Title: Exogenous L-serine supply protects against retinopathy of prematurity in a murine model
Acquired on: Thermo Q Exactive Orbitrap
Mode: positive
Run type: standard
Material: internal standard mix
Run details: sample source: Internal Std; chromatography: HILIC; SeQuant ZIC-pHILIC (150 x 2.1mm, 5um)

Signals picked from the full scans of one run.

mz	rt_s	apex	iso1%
253.127	341	9.4e3	-
314.879	341	7.3e3	-
285.050	341	7.2e3	-
241.978	342	4.7e4	-
239.174	342	4.3e4	19
104.037	342	1.1e4	-
224.957	342	9.4e3	-
150.054	342	6.0e3	-
124.076	346	6.5e3	-
105.953	347	5.5e4	-
305.938	347	1.4e4	-
111.080	347	9.4e3	-
307.940	347	8.7e3	-
210.079	347	8.6e3	-
394.963	347	8.3e3	-
173.128	347	6.1e3	-
246.019	349	3.4e4	-
310.935	349	3.0e4	-
426.935	349	3.0e4	-
436.900	349	1.5e4	-
323.001	349	8.2e3	-
111.117	349	6.3e3	-
144.927	349	6.3e3	-
428.933	350	1.9e4	-
244.949	350	1.5e4	-
298.920	350	6.6e3	-
241.012	350	6.3e3	-
153.981	351	2.2e4	-
116.082	351	9.5e3	-
120.993	351	7.5e3	-
151.965	351	6.6e3	-
322.996	351	6.3e3	-
164.093	351	6.1e3	-
282.975	353	9.6e3	-
247.023	353	7.0e3	-
120.017	353	6.4e3	-
420.951	353	6.1e3	-
245.088	354	1.3e4	-
150.102	354	6.0e3	-
134.081	355	3.2e4	-
226.996	355	2.3e4	-
146.948	355	1.6e4	-
252.996	355	7.5e3	-
288.983	355	6.4e3	-
183.101	357	5.3e4	-
267.001	357	4.0e4	-
241.104	357	3.9e4	-
118.079	357	1.5e4	-
307.945	357	1.3e4	-
438.898	357	1.3e4	-
249.011	357	1.1e4	-
165.090	357	9.6e3	-
112.062	357	8.0e3	-
139.061	357	8.0e3	-
235.168	357	7.9e3	-
193.122	357	7.6e3	-
721.643	357	7.2e3	-
91.026	358	5.2e4	-
244.016	358	4.3e4	-
144.951	358	3.9e4	-
133.031	358	7.8e3	-
172.071	358	6.8e3	-
121.101	358	6.1e3	-
177.127	358	6.1e3	-
309.943	359	6.3e3	-
105.954	362	6.0e4	-
269.106	362	1.0e4	-
180.101	362	8.4e3	-
244.092	362	8.0e3	-
125.096	362	7.5e3	-
172.169	362	7.3e3	-
124.039	363	2.7e4	-
209.101	363	1.5e4	-
279.231	364	6.5e3	-
78.357	364	6.4e3	-
137.096	364	6.4e3	-
273.039	366	9.6e3	-
78.357	367	7.3e3	-
399.346	367	7.3e3	-
200.073	367	6.9e3	-
160.096	367	6.0e3	-
93.045	368	1.6e4	-
150.066	368	6.1e3	-
396.915	370	1.8e4	-
122.105	370	8.6e3	-
225.195	370	7.8e3	-
276.107	370	7.5e3	-
352.908	370	6.5e3	-
229.154	370	6.2e3	-
331.063	371	1.8e4	-
357.146	371	1.5e4	-
473.319	371	7.9e3	-
129.054	371	6.7e3	-
257.954	372	1.0e4	-
136.075	372	7.1e3	-
244.190	372	6.6e3	-
124.076	372	6.4e3	-
191.132	372	6.1e3	-
109.065	372	6.0e3	-
379.237	374	9.5e3	-
156.961	374	7.0e3	-
98.097	374	7.0e3	-
157.085	374	6.0e3	-
138.127	375	1.8e4	-
225.947	376	2.6e4	-
121.101	376	7.0e3	-
307.026	379	4.8e4	-
183.076	379	9.0e3	-
258.975	379	8.3e3	-
388.341	379	7.6e3	-
259.189	379	6.4e3	-
252.996	379	6.1e3	-
203.091	380	8.8e3	-
74.086	380	7.7e3	-
182.081	380	7.6e3	-
212.164	380	7.1e3	-
224.044	380	6.6e3	-
234.911	380	6.1e3	-
144.950	382	4.0e4	-
113.054	382	1.1e4	-
359.024	382	7.4e3	-
429.011	382	7.2e3	-
316.284	382	7.1e3	-
209.153	383	6.5e3	-
236.909	383	6.5e3	-
215.157	383	6.4e3	-
140.070	383	6.1e3	-
184.060	384	7.7e3	-
189.040	384	7.4e3	-
141.029	384	6.9e3	-
114.069	384	6.6e3	-
145.014	386	4.0e4	-
243.083	386	1.4e4	-
318.938	388	6.8e3	-
99.067	390	5.8e4	-
138.066	390	5.7e4	-
156.076	390	5.7e4	-
141.077	390	5.5e4	-
153.077	390	5.4e4	-
89.071	390	5.1e4	-
123.066	390	5.1e4	-
89.035	390	4.6e4	-
151.097	390	4.4e4	-
170.092	390	4.3e4	-
115.087	390	3.8e4	-
116.082	390	3.7e4	-
103.087	390	3.6e4	-
167.092	390	3.4e4	-
149.082	390	3.4e4	-
165.077	390	3.3e4	-
131.081	390	3.3e4	-
169.072	390	3.2e4	-
129.066	390	3.0e4	-
127.050	390	2.9e4	-
141.065	390	2.7e4	-
193.108	390	2.6e4	-
96.056	390	2.6e4	-
114.055	390	2.5e4	-
115.050	390	2.5e4	-
145.097	390	2.5e4	-
163.097	390	2.4e4	-
139.061	390	2.4e4	-
172.071	390	2.2e4	-
143.081	390	2.1e4	-
195.087	390	2.0e4	-
187.003	390	1.9e4	-
133.061	390	1.8e4	-
164.093	390	1.8e4	-
150.102	390	1.5e4	-
126.077	390	1.4e4	-
150.066	390	1.4e4	-
161.082	390	1.3e4	-
113.035	390	1.2e4	-
227.113	390	1.2e4	-
175.097	390	1.1e4	-
164.081	390	1.1e4	-
120.055	390	9.9e3	-
132.065	390	9.8e3	-
121.076	390	8.6e3	-
171.112	390	6.8e3	-
127.123	390	6.2e3	-
345.096	391	7.7e3	-
83.086	391	6.3e3	-
105.953	392	5.8e4	-
126.055	394	1.6e4	-
123.080	394	6.6e3	-
179.106	394	6.4e3	-
111.117	395	7.6e3	-
387.135	395	6.4e3	-
218.936	396	6.0e3	-
213.072	399	9.0e3	-
172.133	401	6.5e3	-
130.186	402	5.7e4	9
131.156	407	1.9e4	-
190.128	407	1.1e4	-
150.026	407	6.9e3	-
188.031	407	6.1e3	-
144.950	408	4.1e4	-
311.093	408	1.1e4	-
131.165	410	1.9e4	-
